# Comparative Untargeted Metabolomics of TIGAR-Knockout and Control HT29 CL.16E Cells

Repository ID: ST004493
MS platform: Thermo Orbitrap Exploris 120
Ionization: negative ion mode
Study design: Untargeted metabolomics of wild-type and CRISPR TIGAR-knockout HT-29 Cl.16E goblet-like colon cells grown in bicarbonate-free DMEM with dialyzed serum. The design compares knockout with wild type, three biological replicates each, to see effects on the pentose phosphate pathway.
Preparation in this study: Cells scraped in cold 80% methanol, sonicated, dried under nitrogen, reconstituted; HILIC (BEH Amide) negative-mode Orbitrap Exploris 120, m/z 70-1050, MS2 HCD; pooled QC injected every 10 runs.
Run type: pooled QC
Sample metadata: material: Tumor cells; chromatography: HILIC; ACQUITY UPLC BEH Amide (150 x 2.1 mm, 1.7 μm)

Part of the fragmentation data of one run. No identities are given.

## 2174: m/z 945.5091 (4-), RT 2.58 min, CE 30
695.3314:100 696.6635:100 659.9978:97 694.6652:95 695.9985:91 641.6664:82 202.0788:74 660.6680:67 642.3307:67 659.3334:64 677.6682:64 642.9938:59 203.0870:59 661.3304:55

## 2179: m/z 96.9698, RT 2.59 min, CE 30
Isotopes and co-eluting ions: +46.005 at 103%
60.9932:100 78.9590:47 41.9985:43

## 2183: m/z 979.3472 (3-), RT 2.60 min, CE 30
202.0788:100 203.0865:62 498.3242:61 498.9908:58 497.6579:49 499.6534:41 479.9942:40 480.6556:38 481.3232:21 517.3259:20 516.6588:19 496.9939:19 481.9921:17 499.3208:16

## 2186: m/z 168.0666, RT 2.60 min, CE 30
132.8677:100 149.0242:11 150.0282:3 85.0407:3 41.9985:3 121.0294:2

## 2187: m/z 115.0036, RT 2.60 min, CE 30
71.0139:100

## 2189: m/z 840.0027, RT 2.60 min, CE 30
202.0788:100 108.9021:46 203.0864:39 142.9729:32 491.4861:30 464.9863:27 140.9756:26 465.9843:24 463.9856:24 500.3222:23 195.9773:23 462.9919:20 492.4855:19 517.9915:18

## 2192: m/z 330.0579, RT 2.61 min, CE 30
202.0788:100 203.0860:49 142.9732:10 87.9726:10 89.9696:9 140.9759:8 70.9462:7 127.9435:5 283.3198:5 165.0277:5

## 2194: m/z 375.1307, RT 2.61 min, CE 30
202.0788:100 203.0864:46 178.8022:6 339.1626:5

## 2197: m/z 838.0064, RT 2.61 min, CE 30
202.0788:100 462.9894:62 463.9883:54 203.0869:50 140.9762:50 490.4911:50 142.9731:49 498.9886:48 517.9913:39 491.4912:37 498.3252:36 464.9856:36 489.4902:35 488.4904:29

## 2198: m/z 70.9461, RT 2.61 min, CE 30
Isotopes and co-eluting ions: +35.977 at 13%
70.9462:100 41.0035:17 50.7894:14 42.9156:14 66.9705:13 43.2476:13 60.2851:13

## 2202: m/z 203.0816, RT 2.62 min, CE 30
137.9405:100 94.9246:42 158.0803:39

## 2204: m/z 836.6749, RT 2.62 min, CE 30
202.0788:100 203.0866:40 461.9902:40 489.4903:40 462.9919:37 142.9729:37 490.4911:36 140.9759:29 516.9907:29 497.6629:28 498.9928:27 463.9853:25 515.9944:24 488.4894:24

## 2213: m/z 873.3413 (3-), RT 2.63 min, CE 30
202.0788:100 203.0861:61 445.9898:48 428.3190:48 427.6536:47 445.3237:40 426.9897:38 426.3221:36 428.9872:34 446.6578:26 444.6607:25 409.3196:22 462.9915:21 597.5028:17

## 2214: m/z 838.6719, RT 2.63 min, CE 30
202.0788:100 203.0865:41 462.9912:40 490.4922:39 140.9757:39 142.9733:39 464.9875:39 517.9887:35 463.9869:34 489.4926:26 499.6581:23 491.4894:21 516.9939:21 461.9937:21

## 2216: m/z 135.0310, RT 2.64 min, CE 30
109.9420:100

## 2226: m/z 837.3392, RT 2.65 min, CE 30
202.0788:100 462.9893:61 489.4903:49 142.9729:48 203.0863:47 140.9759:44 490.4883:43 463.9873:40 498.3245:38 498.9902:36 461.9905:36 515.9932:30 195.9761:29 488.4907:29

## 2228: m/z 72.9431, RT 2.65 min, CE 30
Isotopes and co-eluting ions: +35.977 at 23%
44.9982:100 72.9432:68 44.8370:12 53.5252:10 42.4652:10 69.4210:9

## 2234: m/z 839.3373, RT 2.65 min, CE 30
202.0788:100 203.0862:51 140.9754:16 142.9730:15 463.9881:14 490.4877:12 108.9019:12 491.4873:12 462.9867:12 517.9919:11 464.9890:10 195.9767:9 492.4880:9 489.4921:9

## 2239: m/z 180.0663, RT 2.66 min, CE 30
122.9756:100 164.0547:33 95.0034:27 94.0293:26 78.8710:26

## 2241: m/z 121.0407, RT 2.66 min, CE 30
79.9573:100 93.0206:40 61.9883:15 94.9806:7 66.0096:7 89.9653:4 81.9529:4 41.9986:4 76.9702:3 94.0240:2 65.0145:2

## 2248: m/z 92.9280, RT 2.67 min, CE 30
92.9280:100 66.0097:4 65.0145:2

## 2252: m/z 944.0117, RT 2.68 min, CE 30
202.0788:100 203.0860:51 552.6580:38 498.9913:32 515.9925:32 551.9933:32 516.6561:30 587.9960:28 551.3299:27 517.3237:24 550.6581:23 498.3255:23 553.3271:22 587.3290:21

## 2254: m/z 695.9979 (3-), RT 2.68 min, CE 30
202.0788:100 203.0864:68 253.2176:21 463.9843:16 437.4841:16 436.4896:16 462.9924:15 384.4826:14 438.4865:14 410.9844:13 383.4855:13 355.9858:12 461.9940:12 464.9883:11

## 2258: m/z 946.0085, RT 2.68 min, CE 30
202.0788:100 203.0858:45 553.3262:36 553.9911:33 517.3206:31 517.9905:27 552.6602:25 551.9935:22 499.6562:22 588.6626:22 535.6613:21 534.3265:19 554.6536:17 571.6548:17

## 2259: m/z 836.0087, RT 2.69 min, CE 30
202.0788:100 203.0860:51 462.9899:31 140.9758:23 461.9887:22 488.4917:22 498.3236:20 489.4891:20 142.9729:19 515.9935:19 460.9917:16 490.4872:15 497.6631:15 463.9849:13

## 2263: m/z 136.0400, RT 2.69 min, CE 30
109.9421:100

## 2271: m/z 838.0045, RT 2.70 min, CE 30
202.0788:100 463.9856:58 462.9887:57 140.9758:53 489.4911:52 142.9727:52 490.4901:48 203.0869:44 499.6556:41 498.9893:40 491.4891:35 195.9762:31 464.9865:30 498.3248:29

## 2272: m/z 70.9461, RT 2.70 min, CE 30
70.9460:100 57.2569:16

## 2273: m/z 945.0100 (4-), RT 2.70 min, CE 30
695.3311:100 202.0788:95 694.6664:80 695.9990:79 659.9954:75 641.6603:74 660.6612:71 203.0864:68 640.9973:65 677.6623:65 642.9943:63 642.3304:62 676.9986:60 659.3301:60

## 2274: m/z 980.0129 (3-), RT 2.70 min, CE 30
202.0788:100 203.0864:75 498.9917:56 497.6583:44 499.6537:43 498.3256:41 500.3224:29 481.9868:28 480.6608:28 500.9888:17 517.3287:16 462.9915:15 496.9954:14 482.6567:13
